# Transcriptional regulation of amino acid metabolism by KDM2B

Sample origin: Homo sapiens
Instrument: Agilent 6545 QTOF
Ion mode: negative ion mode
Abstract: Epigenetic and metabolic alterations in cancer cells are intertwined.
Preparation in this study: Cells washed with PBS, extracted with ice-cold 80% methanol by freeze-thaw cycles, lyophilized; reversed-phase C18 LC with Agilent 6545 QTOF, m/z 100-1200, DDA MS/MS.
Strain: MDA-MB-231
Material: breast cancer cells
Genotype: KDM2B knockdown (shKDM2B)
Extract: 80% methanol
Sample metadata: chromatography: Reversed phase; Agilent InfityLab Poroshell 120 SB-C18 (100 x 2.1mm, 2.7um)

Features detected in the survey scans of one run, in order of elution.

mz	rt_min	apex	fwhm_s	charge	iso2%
229.8817	16.68	4.6e4	98	-	-
538.3155	16.69	6.5e4	8	-	-
396.3478	16.70	6.8e4	8	1	-
349.0720	16.70	6.4e4	38	-	-
257.1759	16.72	8.7e4	4	-	-
308.0430	16.72	6.0e4	109	-	-
199.1695	16.72	5.3e4	5	-	-
378.2763	16.73	1.3e5	46	-	-
499.3640	16.73	7.4e4	7	-	-
277.1918	16.73	5.7e4	105	-	-
503.3161	16.74	6.0e4	10	-	-
337.1996	16.74	5.1e4	3	-	-
243.1962	16.75	2.3e5	4	1	-
389.1977	16.75	5.9e4	14	-	-
136.9901	16.76	1.7e5	4	-	-
331.0222	16.77	4.5e4	59	-	-
315.0279	16.77	4.3e4	88	-	-
315.2542	16.78	2.2e5	7	1	-
279.0530	16.78	5.4e4	4	-	-
285.2435	16.79	1.5e5	5	1	-
287.2231	16.79	5.6e4	6	-	-
329.2336	16.80	5.6e4	7	-	-
249.1497	16.84	1.6e5	4	-	-
283.2277	16.84	4.7e4	4	-	-
496.3209	16.85	5.5e4	24	-	-
559.1406	16.86	1.7e5	5	1	-
609.5572	16.88	1.0e5	56	-	-
451.0383	16.88	4.8e4	7	-	-
416.3387	16.88	4.5e4	4	-	-
334.9964	16.89	4.7e4	12	-	-
541.3664	16.91	8.5e4	5	1	-
562.1151	16.92	3.7e5	5	1	10
279.1635	16.92	8.4e4	10	-	-
531.3350	16.92	7.6e4	7	1	39
364.2245	16.92	4.6e4	12	-	-
349.0131	16.93	4.8e4	10	-	-
206.0164	16.96	6.7e4	5	-	-
173.0447	16.97	6.5e4	17	-	-
313.2392	16.98	3.5e5	4	1	-
423.3265	16.98	2.6e5	6	1	-
363.2211	16.98	2.2e5	14	-	-
500.2800	16.98	1.3e5	4	1	-
355.3221	16.98	1.0e5	8	1	-
343.2490	16.99	1.5e5	8	1	-
333.2203	16.99	5.8e4	11	-	-
365.2309	16.99	4.8e4	8	-	-
531.0090	16.99	4.4e4	82	-	-
283.2277	17.01	6.6e4	3	-	-
337.2003	17.02	6.8e4	4	-	-
588.3306	17.02	5.0e4	3	1	-
315.2176	17.03	1.0e5	3	1	-
367.2450	17.03	6.2e4	12	-	-
305.1875	17.03	4.9e4	18	-	-
351.0087	17.04	7.2e4	159	-	-
206.0495	17.04	5.4e4	7	-	-
244.9849	17.08	6.5e4	4	-	-
417.0177	17.09	4.4e4	6	-	-
403.3069	17.11	3.1e5	7	1	-
471.3112	17.11	5.4e4	7	1	-
393.2779	17.12	2.5e5	7	1	-
315.2541	17.14	1.1e5	8	-	-
206.0164	17.16	6.0e4	7	-	-
353.2161	17.17	2.0e5	11	1	-
427.3071	17.18	2.1e5	8	1	-
439.3022	17.20	1.1e5	31	-	-
610.5609	17.20	4.8e4	44	-	-
335.0136	17.20	4.5e4	12	-	-
423.3844	17.21	7.3e4	6	-	-
490.3655	17.22	5.0e4	26	-	-
257.2121	17.23	2.8e5	5	1	-
443.3494	17.23	1.7e5	4	1	-
285.2435	17.23	6.2e4	5	-	-
283.2639	17.23	5.7e4	23	-	-
378.2763	17.24	1.5e5	43	-	-
425.3826	17.24	6.1e4	5	-	-
245.0658	17.25	8.1e4	11	-	-
206.0164	17.25	6.0e4	57	-	-
424.3792	17.27	1.7e5	6	-	-
353.2003	17.28	4.0e5	7	1	5
447.0271	17.29	4.4e4	35	-	-
540.3320	17.32	5.9e4	4	-	-
331.2658	17.34	1.9e5	7	1	-
337.2358	17.34	9.1e4	6	-	-
502.1376	17.34	8.2e4	8	-	-
315.2539	17.35	1.8e5	7	1	-
415.1785	17.35	1.1e5	6	1	30
149.0262	17.35	6.2e4	60	-	-
483.0082	17.35	5.3e4	15	-	-
339.2149	17.36	9.0e4	3	-	-
349.0132	17.36	4.8e4	5	-	-
405.2982	17.36	4.7e4	6	-	-
439.2739	17.37	3.1e5	12	1	-
317.2338	17.37	7.1e4	3	-	-
451.0026	17.37	4.6e4	7	-	-
327.2538	17.38	1.2e5	4	-	-
307.2043	17.38	6.4e4	4	-	-
682.9426	17.39	2.8e5	9	-	-
369.3377	17.39	5.4e4	15	-	-
350.9695	17.39	1.7e5	9	-	-
637.1499	17.41	1.7e5	36	1	15
131.0122	17.41	1.4e5	22	-	-
349.0719	17.42	6.2e4	3	-	-
339.2000	17.44	4.7e4	14	-	-
335.0135	17.44	4.5e4	15	-	-
343.2491	17.45	9.5e4	4	-	-
461.3286	17.46	8.1e4	7	1	-
379.1567	17.46	7.8e4	19	-	-
244.9848	17.46	6.8e4	7	-	-
391.2890	17.47	3.8e5	85	1	-
283.2277	17.47	2.3e5	4	1	-
415.3238	17.47	1.4e5	11	1	-
397.2268	17.48	1.9e5	7	-	-
207.0456	17.48	4.4e4	11	-	-
327.2903	17.51	8.0e4	7	1	-
398.2295	17.51	4.4e4	7	-	-
286.9966	17.52	5.8e4	147	-	-
449.0058	17.53	4.3e4	22	-	-
540.3322	17.54	1.2e5	4	-	-
566.3465	17.54	5.7e4	5	1	-
173.0447	17.54	5.7e4	20	-	-
367.3212	17.58	1.7e5	7	1	-
413.3270	17.58	4.8e4	6	-	-
483.2996	17.60	1.2e5	11	1	-
421.2272	17.60	1.1e5	8	-	-
455.3737	17.60	5.3e4	4	-	-
189.9306	17.60	4.4e4	6	-	-
162.9814	17.63	6.9e4	45	-	-
300.2623	17.64	6.8e4	5	-	-
571.4186	17.64	6.2e4	45	-	-
349.0721	17.64	5.5e4	30	-	-
441.2526	17.65	7.5e4	5	-	-
577.1662	17.65	5.1e4	13	-	-
465.2892	17.65	4.7e4	6	-	-
345.2467	17.65	4.6e4	74	-	-
160.9752	17.65	4.5e4	21	-	-
285.2070	17.66	1.8e5	4	1	-
343.2491	17.66	1.0e5	7	-	-
236.9991	17.66	5.3e4	8	-	-
286.9966	17.66	5.1e4	6	-	-
339.2151	17.66	4.6e4	3	-	-
483.0080	17.67	6.0e4	75	-	-
713.1817	17.68	5.5e4	42	-	-
227.2012	17.69	4.6e4	4	-	-
653.1450	17.71	4.6e4	18	1	-
173.0447	17.72	5.0e4	7	-	-
363.0283	17.73	4.6e4	40	-	-
410.3642	17.75	1.6e5	5	1	-
474.4061	17.75	5.1e4	45	-	-
570.4228	17.75	4.5e4	66	-	-
585.4363	17.75	4.4e4	65	-	-
341.2701	17.76	1.2e5	4	1	-
188.9322	17.76	6.7e4	177	-	-
327.2538	17.76	5.5e4	12	-	-
499.3068	17.76	4.6e4	20	-	-
339.2906	17.76	4.6e4	3	-	-
323.1901	17.79	1.3e5	8	1	-
511.3601	17.79	9.2e4	45	1	-
182.8957	17.80	4.9e4	78	-	-
449.0238	17.80	4.5e4	25	-	-
146.9375	17.81	4.3e5	323	-	-
236.9992	17.82	5.5e4	4	-	-
638.5934	17.87	5.0e4	46	-	-
343.2490	17.90	9.7e4	10	-	-
400.3429	17.90	8.3e4	5	-	-
286.9966	17.90	5.9e4	5	-	-
365.2371	17.91	2.6e5	12	1	-
407.3121	17.91	2.5e5	51	1	-
572.5014	17.91	8.3e4	21	-	-
369.3377	17.91	7.0e4	5	-	-
637.5881	17.92	1.1e5	49	-	-
136.9085	17.92	6.8e4	59	-	-
449.3301	17.93	1.3e5	74	-	-
402.3125	17.93	4.3e4	73	-	-
451.0381	17.95	6.2e4	58	-	-
449.0058	17.95	5.1e4	12	-	-
496.3208	17.96	1.1e5	72	1	-
397.0297	17.97	4.8e4	20	-	-
581.5276	17.98	2.8e5	25	1	9
571.4970	17.98	2.3e5	20	-	-
573.4935	17.98	7.0e4	19	1	-
287.0326	17.98	5.9e4	7	-	-
495.3180	17.99	3.3e5	76	-	-
539.3719	17.99	1.8e5	42	-	-
441.2980	17.99	7.1e4	33	-	-
526.3606	18.00	1.4e5	44	-	-
381.3370	18.02	2.2e5	10	1	-
447.3143	18.02	1.1e5	67	1	-
451.0027	18.02	4.8e4	5	-	-
367.2644	18.02	4.8e4	3	-	-
473.4037	18.03	1.4e5	66	-	-
489.3627	18.05	1.7e5	82	-	-
409.3091	18.05	1.0e5	43	-	-
451.3185	18.05	8.7e4	43	-	-
463.3744	18.05	6.3e4	46	-	-
375.2757	18.05	4.7e4	4	-	-
538.3855	18.06	1.0e5	43	-	-
540.3749	18.06	7.4e4	37	-	-
459.3796	18.06	7.1e4	50	-	-
614.3667	18.06	6.4e4	49	-	-
528.3564	18.06	6.4e4	43	-	-
440.3043	18.06	5.4e4	44	-	-
335.0133	18.06	5.2e4	26	-	-
550.4036	18.07	4.3e5	55	1	8
627.5610	18.07	9.1e4	35	-	-
454.3206	18.07	5.6e4	36	-	-
307.1948	18.07	4.4e4	25	-	-
399.2754	18.08	1.8e5	4	1	-
349.2682	18.08	7.1e4	59	-	-
553.3634	18.08	5.7e4	5	1	-
507.3587	18.08	5.3e4	6	-	-
628.3818	18.08	5.0e4	40	-	-
285.2435	18.09	3.2e5	5	1	-
525.3571	18.11	4.0e5	52	-	-
509.3343	18.11	2.2e5	59	-	-
221.8510	18.11	1.2e5	51	-	-
543.3345	18.11	6.8e4	6	-	-
173.0226	18.11	5.0e4	11	-	-
569.3651	18.11	4.4e4	35	-	-
385.3143	18.12	2.1e5	53	-	-
439.3023	18.12	2.0e5	44	-	-
453.3166	18.12	2.0e5	48	-	-
432.3235	18.12	1.8e5	81	-	-
401.3093	18.12	1.6e5	89	-	-
527.3545	18.12	1.5e5	49	-	-
613.3640	18.12	1.4e5	58	-	-
435.3234	18.12	9.4e4	45	-	-
627.3780	18.12	9.3e4	49	-	-
541.3690	18.12	8.6e4	30	-	-
610.5606	18.12	7.2e4	12	-	-
455.3143	18.12	5.6e4	29	-	-
349.0721	18.12	5.3e4	7	-	-
180.8987	18.13	1.4e5	343	-	-
367.2161	18.13	7.2e4	8	-	-
353.3058	18.13	5.6e4	8	-	-
437.3211	18.13	5.1e4	44	-	-
601.5256	18.13	5.1e4	10	-	-
575.4536	18.13	4.8e4	47	-	-
391.2892	18.15	1.1e5	7	-	-
355.2858	18.15	9.2e4	5	1	-
130.0159	18.15	8.2e4	17	-	-
510.3362	18.15	7.3e4	53	-	-
341.2701	18.16	3.1e5	5	1	-
609.5566	18.16	1.7e5	13	-	-
599.5296	18.16	1.5e5	14	1	-
269.2125	18.16	7.7e4	65	-	-
357.2647	18.16	7.2e4	6	-	-
193.0326	18.16	5.6e4	42	-	-
615.4260	18.16	5.1e4	6	-	-
386.3175	18.17	5.7e4	46	-	-
419.3486	18.18	7.6e4	55	-	-
170.8696	18.18	5.0e4	87	-	-
534.3980	18.19	8.9e4	44	-	-
501.4146	18.20	3.1e5	44	1	-
445.3528	18.20	7.2e4	44	-	-
461.3467	18.20	5.6e4	42	-	-
492.3896	18.21	1.8e5	36	-	-
494.3861	18.21	6.2e4	11	-	-
579.3920	18.21	5.2e4	43	-	-
490.3906	18.22	1.1e5	10	-	-
201.8014	18.22	7.9e4	38	-	-
383.3529	18.22	7.2e4	9	1	-
447.0270	18.23	5.2e4	52	-	-
283.0006	18.24	5.3e4	83	-	-
126.8797	18.24	5.1e4	22	-	-
199.8042	18.25	3.9e5	73	-	-
572.2448	18.25	1.6e5	10	1	79
582.2731	18.25	1.4e5	9	1	64
449.0058	18.25	6.6e4	40	-	-
413.0248	18.25	6.2e4	52	-	-
397.0297	18.25	5.8e4	21	-	-
457.0118	18.25	4.5e4	3	-	-
820.5379	18.26	2.4e5	8	1	74
207.8360	18.26	2.2e5	8	-	-
205.8390	18.26	2.2e5	8	-	-
568.2934	18.26	1.9e5	9	1	65
355.0201	18.26	1.6e5	68	-	-
448.0999	18.26	1.3e5	8	-	-
337.0290	18.26	1.1e5	93	-	-
381.0189	18.26	9.2e4	37	-	-
189.8642	18.26	7.4e4	6	-	-
179.8407	18.26	6.8e4	10	-	-
361.0115	18.26	6.5e4	20	-	-
417.0000	18.26	6.1e4	43	-	-
313.0318	18.26	6.0e4	24	-	-
542.2043	18.26	5.8e4	10	-	-
393.1716	18.26	5.3e4	18	-	-
576.2388	18.26	4.7e4	13	-	-
311.0145	18.26	4.5e4	35	-	-
377.0058	18.26	4.3e4	7	-	-
429.1942	18.27	2.7e5	11	1	19
345.2816	18.27	2.6e5	14	-	-
203.8853	18.27	1.4e5	6	-	-
612.4319	18.27	1.4e5	12	-	-
627.4443	18.27	1.3e5	6	1	-
236.9991	18.27	9.1e4	13	-	-
405.2650	18.27	8.6e4	4	-	-
611.4341	18.27	7.9e4	11	-	-
177.8437	18.27	6.8e4	10	-	-
625.4497	18.27	6.4e4	6	-	-
217.8647	18.27	5.9e4	6	-	-
371.0148	18.27	5.8e4	152	-	-
459.0089	18.27	4.8e4	10	-	-
467.0144	18.27	4.7e4	49	-	-
547.0209	18.27	4.7e4	37	-	-
453.0182	18.27	4.3e4	59	-	-
201.8884	18.28	2.2e5	6	-	-
373.0105	18.28	1.7e5	131	-	-
626.4471	18.28	1.5e5	6	-	-
235.0039	18.28	1.1e5	6	-	-
681.5472	18.28	1.0e5	5	1	-
349.0124	18.28	9.1e4	32	-	-
471.3095	18.28	8.7e4	8	-	-
339.2001	18.28	8.4e4	28	-	-
695.5620	18.28	8.2e4	4	1	-
419.0324	18.28	8.0e4	83	-	-
215.8678	18.28	7.9e4	6	-	-
415.0210	18.28	7.3e4	65	-	-
363.0282	18.28	7.2e4	33	-	-
465.0178	18.28	6.9e4	82	-	-
192.9885	18.28	6.9e4	4	-	-
472.3114	18.28	6.8e4	9	-	-
416.2843	18.28	6.7e4	5	-	-
100.9321	18.28	6.6e4	33	-	-
501.0369	18.28	6.3e4	9	-	-
773.6509	18.28	6.2e4	8	1	-
335.0131	18.28	6.1e4	9	-	-
379.0021	18.28	5.8e4	48	-	-
209.8332	18.28	5.8e4	8	-	-
477.0376	18.28	5.5e4	14	-	-
483.3327	18.28	5.1e4	6	-	-
395.0340	18.28	4.9e4	26	-	-
411.0091	18.28	4.9e4	51	-	-
211.9172	18.28	4.6e4	5	-	-
427.0203	18.28	4.3e4	42	-	-
246.0623	18.30	3.6e5	6	-	-
446.1026	18.30	3.5e5	8	1	-
247.0584	18.30	2.9e5	6	-	-
440.1550	18.30	2.7e5	6	1	55
335.2257	18.30	2.3e5	7	1	-
323.0138	18.30	1.9e5	107	-	-
351.2519	18.30	1.8e5	11	1	-
245.0658	18.30	1.8e5	4	-	-
185.0059	18.30	1.2e5	10	-	-
399.0089	18.30	1.0e5	37	-	-
299.0159	18.30	9.6e4	15	-	-
454.1348	18.30	9.2e4	6	-	-
402.1628	18.30	8.4e4	8	-	-
484.3288	18.30	8.3e4	5	-	-
202.9966	18.30	8.1e4	5	-	-
485.3248	18.30	7.4e4	5	-	-
431.0154	18.30	7.2e4	31	-	-
303.0075	18.30	6.7e4	36	-	-
680.5495	18.30	6.7e4	5	-	-
264.9909	18.30	6.6e4	9	-	-
469.3152	18.30	6.5e4	8	-	-
541.2705	18.30	6.5e4	11	-	-
463.0225	18.30	6.3e4	56	-	-
694.5662	18.30	6.2e4	4	-	-
495.0283	18.30	6.2e4	32	-	-
344.2858	18.30	6.2e4	13	-	-
250.9941	18.30	5.7e4	29	-	-
385.0112	18.30	5.7e4	139	-	-
393.0182	18.30	5.6e4	44	-	-
408.9919	18.30	5.6e4	121	-	-
383.1894	18.30	5.6e4	6	-	-
125.8717	18.30	5.5e4	7	-	-
450.1839	18.30	5.5e4	3	-	-
655.6063	18.30	5.5e4	16	-	-
279.0070	18.30	5.1e4	96	-	-
667.4604	18.30	5.1e4	10	1	67
641.4603	18.30	5.1e4	5	1	-
228.9897	18.30	4.9e4	116	-	-
347.0335	18.30	4.3e4	8	-	-
613.4282	18.31	1.5e5	10	-	-
470.3122	18.31	1.1e5	6	-	-
331.0221	18.31	8.4e4	21	-	-
319.0020	18.31	8.4e4	38	-	-
419.2396	18.31	6.7e4	8	-	-
640.4625	18.31	5.4e4	5	-	-
186.9976	18.31	4.7e4	23	-	-
457.2487	18.31	4.4e4	7	-	-
267.0104	18.32	1.4e5	10	-	-
351.0087	18.32	1.0e5	79	-	-
281.0254	18.32	7.7e4	9	-	-
165.0184	18.32	5.4e4	5	-	-
244.0692	18.32	4.9e4	6	-	-
403.0209	18.32	4.7e4	21	-	-
130.9912	18.33	1.8e5	45	-	-
283.0005	18.33	6.3e4	11	-	-
429.0360	18.33	5.6e4	22	-	-
253.0100	18.33	5.3e4	31	-	-
529.0310	18.33	5.1e4	40	-	-
343.0210	18.33	4.4e4	26	-	-
551.0334	18.33	4.4e4	68	-	-
176.9971	18.34	2.4e5	10	-	-
115.9192	18.34	1.1e5	44	-	-
248.0799	18.34	9.7e4	7	-	-
130.0859	18.34	7.8e4	11	-	-
173.0445	18.34	6.4e4	16	-	-
307.0023	18.34	6.0e4	3	-	-
